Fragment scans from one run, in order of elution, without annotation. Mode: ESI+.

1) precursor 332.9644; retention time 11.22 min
'166.9860': 1.00
'332.9648': 0.74
'168.0212': 0.24
'148.0759': 0.17
'182.0370': 0.11
'212.0112': 0.11
'165.0788': 0.08
'165.9783': 0.04
'166.0828': 0.04
'167.9897': 0.04
'134.0603': 0.04
'257.0205': 0.03

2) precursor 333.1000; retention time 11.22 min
'166.9861': 1.00
'333.1003': 0.77
'168.0212': 0.26
'148.0760': 0.18
'182.0371': 0.12
'212.0112': 0.09
'165.0786': 0.07
'167.9900': 0.05
'165.9783': 0.05
'134.0603': 0.03

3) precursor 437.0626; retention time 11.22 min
'256.0607': 1.00
'270.0762': 0.16
'270.1365': 0.11
'437.0629': 0.10
'422.0394': 0.09
'242.0815': 0.08
'257.0640': 0.06
'227.0583': 0.04
'271.0827': 0.04
'166.9858': 0.03

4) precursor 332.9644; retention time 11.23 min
'166.9860': 1.00
'332.9648': 0.78
'168.0212': 0.26
'148.0759': 0.22
'182.0371': 0.12
'212.0112': 0.12
'165.0789': 0.09
'165.9782': 0.06
'167.9897': 0.04
'134.0600': 0.04
'166.0822': 0.04
'197.9498': 0.04
'257.0207': 0.03

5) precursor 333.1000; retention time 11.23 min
'166.9861': 1.00
'333.1003': 0.82
'168.0212': 0.25
'148.0759': 0.21
'182.0371': 0.13
'212.0112': 0.11
'165.0787': 0.07
'165.9783': 0.05
'134.0603': 0.04
'167.9896': 0.04
'257.0199': 0.03

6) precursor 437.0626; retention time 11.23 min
'256.0608': 1.00
'270.0764': 0.16
'270.1366': 0.11
'422.0396': 0.09
'437.0625': 0.09
'257.0642': 0.08
'242.0819': 0.07
'227.0583': 0.05
'271.0828': 0.04
'166.9857': 0.04

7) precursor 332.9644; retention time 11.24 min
'166.9861': 1.00
'332.9648': 0.80
'168.0212': 0.26
'148.0759': 0.22
'182.0370': 0.11
'212.0112': 0.10
'165.0787': 0.09
'134.0602': 0.05
'165.9780': 0.05
'167.9900': 0.04
'257.0202': 0.04
'166.0822': 0.04

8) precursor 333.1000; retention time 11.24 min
'166.9861': 1.00
'333.1003': 0.72
'168.0212': 0.26
'148.0759': 0.21
'212.0111': 0.12
'182.0368': 0.10
'165.0785': 0.08
'167.9901': 0.05
'165.9781': 0.05
'134.0603': 0.05
'166.0822': 0.03

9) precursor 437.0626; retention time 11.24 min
'256.0607': 1.00
'270.0763': 0.15
'270.1364': 0.11
'422.0397': 0.09
'437.0632': 0.09
'242.0817': 0.08
'257.0640': 0.07
'271.0828': 0.04
'227.0580': 0.04
'166.9860': 0.03

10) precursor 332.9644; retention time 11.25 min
'166.9861': 1.00
'332.9648': 0.75
'168.0212': 0.24
'148.0759': 0.20
'182.0371': 0.11
'212.0110': 0.10
'165.0787': 0.08
'165.9783': 0.05
'134.0605': 0.04
'166.0822': 0.04
'257.0203': 0.04
'167.9902': 0.03

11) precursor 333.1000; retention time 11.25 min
'166.9860': 1.00
'333.1003': 0.73
'168.0212': 0.23
'148.0760': 0.22
'212.0111': 0.13
'182.0371': 0.11
'165.0788': 0.10
'167.9895': 0.06
'165.9781': 0.05
'134.0603': 0.05
'257.0202': 0.04
'197.9497': 0.03

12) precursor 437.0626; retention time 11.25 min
'256.0607': 1.00
'270.0763': 0.16
'270.1363': 0.11
'422.0395': 0.10
'437.0627': 0.09
'242.0815': 0.08
'257.0638': 0.07
'227.0586': 0.04
'166.9860': 0.03
'271.0829': 0.03

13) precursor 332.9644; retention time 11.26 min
'166.9861': 1.00
'332.9649': 0.76
'168.0213': 0.24
'148.0759': 0.23
'212.0112': 0.12
'182.0370': 0.10
'165.0788': 0.08
'165.9781': 0.05
'134.0604': 0.05
'166.0821': 0.05
'167.9902': 0.04
'257.0209': 0.03

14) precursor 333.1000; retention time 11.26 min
'166.9861': 1.00
'333.1003': 0.65
'148.0759': 0.20
'168.0212': 0.18
'212.0112': 0.11
'182.0370': 0.09
'165.0790': 0.07
'165.9782': 0.05
'167.9899': 0.04
'134.0604': 0.04
'257.0199': 0.03

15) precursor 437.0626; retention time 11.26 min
'256.0607': 1.00
'270.0762': 0.15
'270.1365': 0.12
'422.0395': 0.09
'437.0631': 0.08
'242.0817': 0.07
'257.0641': 0.06
'227.0581': 0.04
'271.0828': 0.04
'271.1395': 0.03
'166.9861': 0.03

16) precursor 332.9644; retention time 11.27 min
'166.9861': 1.00
'332.9648': 0.75
'168.0212': 0.24
'148.0759': 0.22
'212.0111': 0.13
'165.0787': 0.09
'182.0371': 0.08
'165.9783': 0.05
'166.0824': 0.05
'167.9900': 0.05
'134.0603': 0.04
'257.0201': 0.03

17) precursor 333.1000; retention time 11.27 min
'166.9861': 1.00
'333.1003': 0.75
'148.0759': 0.24
'168.0212': 0.22
'212.0112': 0.14
'182.0370': 0.11
'165.0790': 0.08
'165.9783': 0.05
'134.0604': 0.05
'167.9900': 0.04
'257.0205': 0.03

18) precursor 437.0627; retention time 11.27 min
'256.0607': 1.00
'270.0762': 0.16
'270.1365': 0.11
'422.0395': 0.09
'437.0619': 0.08
'242.0816': 0.08
'257.0642': 0.06
'227.0578': 0.05

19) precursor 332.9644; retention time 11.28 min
'166.9860': 1.00
'332.9648': 0.77
'148.0759': 0.23
'168.0212': 0.21
'212.0110': 0.12
'182.0369': 0.08
'165.0786': 0.07
'167.9897': 0.05
'165.9782': 0.05
'257.0206': 0.04
'134.0602': 0.04
'166.0825': 0.04

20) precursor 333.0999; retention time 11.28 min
'166.9860': 1.00
'333.1003': 0.75
'148.0759': 0.25
'168.0212': 0.22
'212.0112': 0.14
'182.0368': 0.09
'165.0787': 0.07
'134.0604': 0.05
'167.9894': 0.05
'165.9781': 0.04
'257.0199': 0.03

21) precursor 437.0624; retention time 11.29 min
'256.0607': 1.00
'270.0764': 0.16
'270.1364': 0.10
'422.0392': 0.09
'437.0630': 0.08
'242.0815': 0.08
'257.0640': 0.06
'227.0577': 0.05
'166.9863': 0.04
'271.0836': 0.03

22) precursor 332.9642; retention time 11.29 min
'166.9861': 1.00
'332.9649': 0.75
'148.0759': 0.23
'168.0212': 0.21
'212.0112': 0.13
'182.0370': 0.10
'165.0788': 0.06
'134.0603': 0.05
'165.9782': 0.05
'167.9897': 0.04
'166.0827': 0.04

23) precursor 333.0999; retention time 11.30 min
'166.9861': 1.00
'333.1003': 0.73
'148.0759': 0.22
'168.0212': 0.20
'212.0112': 0.13
'182.0370': 0.09
'165.0788': 0.06
'167.9895': 0.05
'134.0603': 0.05
'165.9782': 0.04
'257.0202': 0.04
'197.9502': 0.03

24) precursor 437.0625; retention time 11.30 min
'256.0607': 1.00
'270.0762': 0.16
'270.1364': 0.11
'422.0399': 0.09
'437.0636': 0.08
'242.0816': 0.08
'257.0639': 0.07
'227.0578': 0.04
'271.0831': 0.04
'166.9859': 0.03

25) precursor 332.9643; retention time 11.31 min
'166.9861': 1.00
'332.9648': 0.75
'148.0759': 0.23
'168.0213': 0.22
'212.0113': 0.11
'182.0368': 0.09
'165.0787': 0.08
'165.9782': 0.05
'134.0602': 0.05
'167.9898': 0.04
'166.0828': 0.03

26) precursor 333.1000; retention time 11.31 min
'166.9860': 1.00
'333.1003': 0.75
'168.0212': 0.21
'148.0759': 0.21
'212.0110': 0.12
'182.0368': 0.08
'165.0788': 0.07
'167.9897': 0.06
'165.9783': 0.05
'257.0195': 0.05
'134.0600': 0.04

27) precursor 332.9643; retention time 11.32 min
'166.9860': 1.00
'332.9648': 0.74
'148.0760': 0.24
'168.0212': 0.23
'212.0111': 0.14
'182.0371': 0.10
'165.0787': 0.09
'134.0604': 0.05
'165.9781': 0.05
'167.9900': 0.04
'166.0828': 0.04

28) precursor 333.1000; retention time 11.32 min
'166.9861': 1.00
'333.1002': 0.72
'148.0760': 0.23
'168.0212': 0.21
'212.0112': 0.12
'182.0369': 0.10
'165.0788': 0.06
'167.9899': 0.05
'134.0604': 0.05
'257.0201': 0.05
'165.9782': 0.05

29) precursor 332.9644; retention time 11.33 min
'166.9861': 1.00
'332.9649': 0.76
'148.0760': 0.21
'168.0212': 0.20
'212.0111': 0.12
'182.0370': 0.10
'165.0787': 0.08
'165.9782': 0.05
'134.0603': 0.05
'167.9902': 0.04
'257.0202': 0.03
'166.0828': 0.03

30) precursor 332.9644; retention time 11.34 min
'166.9860': 1.00
'332.9648': 0.77
'148.0759': 0.22
'168.0211': 0.17
'212.0111': 0.10
'182.0370': 0.08
'165.0789': 0.06
'165.9781': 0.04
'167.9899': 0.04
'134.0602': 0.04
'166.0827': 0.03
'257.0200': 0.03

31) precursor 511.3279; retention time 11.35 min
'57.0707': 1.00
'306.1815': 0.97
'136.0759': 0.82
'390.2392': 0.22
'307.1865': 0.07
'137.0846': 0.05
'222.1235': 0.05
'391.2438': 0.03
'374.2437': 0.03
'223.1073': 0.03

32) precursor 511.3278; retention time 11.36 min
'57.0707': 1.00
'306.1815': 0.89
'136.0759': 0.80
'390.2392': 0.19
'307.1871': 0.07
'137.0843': 0.07
'222.1244': 0.04
'374.2450': 0.04
'223.1079': 0.03
'391.2436': 0.03

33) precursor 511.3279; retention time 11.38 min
'306.1815': 1.00
'57.0707': 0.98
'136.0760': 0.85
'137.0840': 0.26
'390.2395': 0.24
'374.2446': 0.11
'307.1872': 0.08
'222.1241': 0.06
'375.2472': 0.04
'223.1080': 0.04

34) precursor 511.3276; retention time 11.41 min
'57.0707': 1.00
'306.1815': 0.94
'136.0760': 0.84
'137.0838': 0.53
'374.2440': 0.21
'390.2392': 0.20
'307.1862': 0.09
'375.2473': 0.09
'138.0871': 0.08
'222.1232': 0.05
'223.1076': 0.05
'391.2409': 0.04

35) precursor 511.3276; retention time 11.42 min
'57.0707': 1.00
'306.1815': 0.96
'136.0759': 0.88
'137.0839': 0.46
'390.2393': 0.22
'374.2442': 0.22
'375.2473': 0.11
'138.0871': 0.06
'307.1881': 0.05
'222.1246': 0.05
'223.1078': 0.04

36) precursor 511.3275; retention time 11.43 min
'57.0707': 1.00
'306.1816': 1.00
'136.0760': 0.84
'137.0839': 0.79
'374.2440': 0.32
'390.2390': 0.21
'375.2481': 0.15
'138.0872': 0.10
'222.1236': 0.06
'223.1071': 0.05
'122.0967': 0.03
'307.1837': 0.03

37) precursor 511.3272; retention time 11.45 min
'57.0707': 1.00
'137.0838': 0.94
'306.1815': 0.77
'136.0759': 0.76
'374.2441': 0.39
'375.2476': 0.19
'390.2395': 0.17
'138.0872': 0.11
'307.1875': 0.07
'222.1235': 0.04
'290.1862': 0.03
'391.2423': 0.03

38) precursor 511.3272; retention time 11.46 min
'137.0838': 1.00
'57.0707': 0.99
'306.1818': 0.91
'136.0760': 0.84
'374.2444': 0.44
'390.2394': 0.19
'375.2484': 0.19
'138.0874': 0.12
'307.1869': 0.07
'222.1237': 0.04
'511.3237': 0.04
'223.1081': 0.04
'408.2517': 0.03
'290.1855': 0.03
'122.0969': 0.03

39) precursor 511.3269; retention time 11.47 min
'57.0707': 1.00
'137.0838': 0.97
'136.0759': 0.84
'306.1817': 0.80
'374.2444': 0.42
'390.2399': 0.23
'375.2476': 0.21
'138.0874': 0.11
'307.1841': 0.05
'222.1241': 0.05
'511.3208': 0.04
'408.2536': 0.04

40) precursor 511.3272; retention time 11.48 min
'57.0707': 1.00
'137.0838': 0.92
'306.1815': 0.89
'136.0760': 0.78
'374.2444': 0.41
'390.2393': 0.21
'375.2474': 0.17
'138.0871': 0.13
'307.1886': 0.06
'222.1241': 0.04
'511.3239': 0.03

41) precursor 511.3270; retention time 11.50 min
'57.0707': 1.00
'137.0838': 0.99
'306.1815': 0.89
'136.0760': 0.83
'374.2445': 0.45
'390.2395': 0.20
'375.2473': 0.19
'138.0873': 0.14
'222.1243': 0.05
'511.3228': 0.05
'223.1078': 0.04
'408.2531': 0.04
'307.1856': 0.03

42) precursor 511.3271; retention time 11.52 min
'57.0707': 1.00
'306.1818': 0.96
'137.0838': 0.90
'136.0760': 0.85
'374.2446': 0.39
'390.2393': 0.20
'375.2478': 0.17
'138.0871': 0.11
'307.1868': 0.08
'511.3228': 0.03
'222.1233': 0.03

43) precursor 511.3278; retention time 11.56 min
'57.0707': 1.00
'306.1817': 0.92
'136.0760': 0.86
'137.0840': 0.60
'374.2441': 0.28
'390.2395': 0.21
'375.2480': 0.12
'138.0876': 0.08
'307.1887': 0.06
'222.1238': 0.05
'223.1077': 0.04

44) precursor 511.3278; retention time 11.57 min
'57.0707': 1.00
'306.1816': 0.87
'136.0760': 0.78
'137.0840': 0.38
'390.2397': 0.19
'374.2446': 0.17
'375.2482': 0.08
'307.1864': 0.05
'222.1238': 0.05
'138.0869': 0.05

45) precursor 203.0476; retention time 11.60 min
'187.0211': 1.00
'203.0480': 0.88
'188.0246': 0.15
'121.0890': 0.05
'186.0132': 0.03

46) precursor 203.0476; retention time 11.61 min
'187.0211': 1.00
'203.0479': 0.94
'188.0246': 0.16
'121.0890': 0.05

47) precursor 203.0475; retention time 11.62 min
'187.0211': 1.00
'203.0480': 0.94
'188.0245': 0.16
'121.0890': 0.05

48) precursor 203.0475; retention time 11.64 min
'203.0479': 1.00
'187.0211': 0.93
'188.0246': 0.17
'121.0891': 0.05

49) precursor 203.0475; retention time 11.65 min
'187.0211': 1.00
'203.0479': 0.97
'188.0244': 0.17
'121.0891': 0.05
'186.0127': 0.03

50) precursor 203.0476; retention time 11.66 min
'203.0480': 1.00
'187.0211': 0.97
'188.0246': 0.17
'121.0890': 0.04
'186.0130': 0.03

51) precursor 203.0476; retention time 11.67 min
'203.0479': 1.00
'187.0211': 0.84
'188.0245': 0.17
'121.0890': 0.04
'186.0128': 0.03

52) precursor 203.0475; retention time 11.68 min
'187.0211': 1.00
'203.0479': 0.92
'188.0246': 0.16
'121.0891': 0.05

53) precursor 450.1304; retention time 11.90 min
'284.1521': 1.00
'269.1287': 0.20
'283.1444': 0.11
'285.1554': 0.08
'255.1130': 0.06

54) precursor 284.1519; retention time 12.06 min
'284.1521': 1.00
'270.1364': 1.00
'269.1287': 0.51
'255.1130': 0.16
'238.0864': 0.09
'268.1214': 0.05
'240.1021': 0.05
'252.1026': 0.05
'266.0849': 0.04
'239.0937': 0.04
'253.1100': 0.04
'188.0703': 0.03

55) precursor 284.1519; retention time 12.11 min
'284.1522': 1.00
'270.1365': 0.81
'269.1289': 0.50
'255.1127': 0.14
'238.0867': 0.07
'239.0942': 0.05
'240.1021': 0.05
'268.1212': 0.04
'253.1104': 0.04
'252.1019': 0.04
'121.0889': 0.03
'109.0891': 0.03
'266.0855': 0.03

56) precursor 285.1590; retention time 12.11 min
'270.1365': 1.00
'285.1594': 0.39
'269.1289': 0.16
'271.1396': 0.11
'283.1445': 0.08
'255.1131': 0.06

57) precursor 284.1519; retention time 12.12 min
'270.1366': 1.00
'284.1522': 0.90
'269.1288': 0.45
'255.1131': 0.14
'238.0866': 0.06
'268.1211': 0.05
'240.1023': 0.05
'266.0854': 0.05
'253.1106': 0.04
'252.1016': 0.04

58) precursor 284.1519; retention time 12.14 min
'270.1365': 1.00
'284.1522': 0.98
'269.1288': 0.48
'255.1129': 0.13
'238.0866': 0.07
'240.1025': 0.06
'266.0847': 0.05
'268.1210': 0.05
'252.1019': 0.03
'253.1102': 0.03
'188.0708': 0.03
'239.0945': 0.03

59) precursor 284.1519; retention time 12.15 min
'284.1520': 1.00
'270.1364': 0.86
'269.1287': 0.49
'255.1127': 0.13
'238.0864': 0.08
'268.1213': 0.05
'240.1025': 0.05
'253.1101': 0.05
'266.0846': 0.04
'239.0938': 0.04
'252.1022': 0.04
'121.0891': 0.03

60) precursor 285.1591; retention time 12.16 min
'270.1364': 1.00
'285.1593': 0.44
'269.1287': 0.19
'271.1395': 0.11
'283.1444': 0.09
'255.1126': 0.07

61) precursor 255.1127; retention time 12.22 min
'255.1131': 1.00
'237.0231': 0.96
'236.0202': 0.51
'238.0155': 0.41
'176.0532': 0.05
'177.0565': 0.04
'210.1157': 0.03
'240.0887': 0.03

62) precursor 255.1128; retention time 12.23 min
'255.1132': 1.00
'237.0232': 0.79
'238.0155': 0.37
'236.0202': 0.24
'177.0567': 0.04
'176.0534': 0.04
'210.1148': 0.03
'240.0895': 0.03
'184.1127': 0.03

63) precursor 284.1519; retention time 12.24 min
'270.1367': 1.00
'284.1523': 0.69
'269.1289': 0.37
'255.1126': 0.11
'238.0866': 0.05
'266.0851': 0.05
'240.1020': 0.04
'268.1210': 0.04
'253.1098': 0.04
'239.0943': 0.03

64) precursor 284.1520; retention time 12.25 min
'270.1365': 1.00
'284.1522': 0.91
'269.1288': 0.42
'255.1128': 0.13
'238.0865': 0.07
'266.0846': 0.06
'239.0943': 0.05
'253.1101': 0.04
'240.1021': 0.04
'165.0788': 0.03
'252.1019': 0.03

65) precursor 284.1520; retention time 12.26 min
'270.1365': 1.00
'284.1522': 0.89
'269.1288': 0.43
'255.1130': 0.14
'238.0868': 0.06
'266.0851': 0.06
'240.1021': 0.05
'239.0944': 0.04
'253.1101': 0.04
'252.1019': 0.04

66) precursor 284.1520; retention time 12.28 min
'270.1365': 1.00
'284.1522': 0.78
'269.1288': 0.38
'255.1126': 0.10
'266.0848': 0.06
'240.1015': 0.05
'238.0869': 0.05
'253.1101': 0.03
'239.0943': 0.03
'165.0788': 0.03

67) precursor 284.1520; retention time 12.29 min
'270.1365': 1.00
'284.1522': 0.92
'269.1288': 0.40
'255.1128': 0.12
'238.0867': 0.07
'266.0849': 0.05
'240.1021': 0.05
'252.1025': 0.04
'239.0939': 0.04
'253.1096': 0.04

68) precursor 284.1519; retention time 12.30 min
'270.1365': 1.00
'284.1522': 0.96
'269.1288': 0.44
'255.1128': 0.13
'238.0865': 0.07
'266.0847': 0.05
'240.1022': 0.05
'239.0940': 0.05
'253.1097': 0.04
'252.1023': 0.04
'165.0789': 0.03
'196.0433': 0.03

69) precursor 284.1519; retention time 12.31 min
'270.1364': 1.00
'284.1522': 0.88
'269.1288': 0.42
'255.1129': 0.12
'238.0868': 0.05
'266.0849': 0.04
'240.1018': 0.04
'253.1103': 0.04
'239.0942': 0.04
'252.1020': 0.04

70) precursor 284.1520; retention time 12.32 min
'284.1523': 1.00
'270.1365': 0.96
'269.1288': 0.44
'255.1129': 0.15
'238.0867': 0.08
'240.1023': 0.05
'266.0850': 0.05
'253.1102': 0.04
'252.1019': 0.04
'239.0941': 0.04
'121.0890': 0.04
'109.0892': 0.03

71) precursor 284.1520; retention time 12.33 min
'284.1523': 1.00
'270.1365': 0.97
'269.1288': 0.47
'255.1126': 0.14
'238.0867': 0.07
'253.1101': 0.05
'240.1026': 0.05
'252.1021': 0.05
'266.0847': 0.04
'239.0940': 0.04
'188.0708': 0.03

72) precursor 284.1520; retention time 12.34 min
'270.1365': 1.00
'284.1523': 0.99
'269.1289': 0.48
'255.1127': 0.14
'238.0867': 0.06
'240.1019': 0.05
'239.0935': 0.05
'252.1021': 0.04
'253.1105': 0.04
'266.0850': 0.04
'188.0710': 0.03

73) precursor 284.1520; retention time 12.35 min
'284.1522': 1.00
'270.1364': 0.89
'269.1288': 0.49
'255.1129': 0.12
'238.0867': 0.06
'240.1022': 0.06
'239.0948': 0.04
'253.1100': 0.04
'266.0852': 0.04
'252.1019': 0.03
'188.0704': 0.03

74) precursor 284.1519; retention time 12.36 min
'270.1365': 1.00
'284.1522': 0.96
'269.1289': 0.42
'255.1129': 0.14
'238.0866': 0.06
'240.1025': 0.05
'253.1096': 0.04
'239.0944': 0.04
'266.0847': 0.04
'252.1023': 0.03

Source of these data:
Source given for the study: environmental samples
Method: hydroxyl derivatization
Title: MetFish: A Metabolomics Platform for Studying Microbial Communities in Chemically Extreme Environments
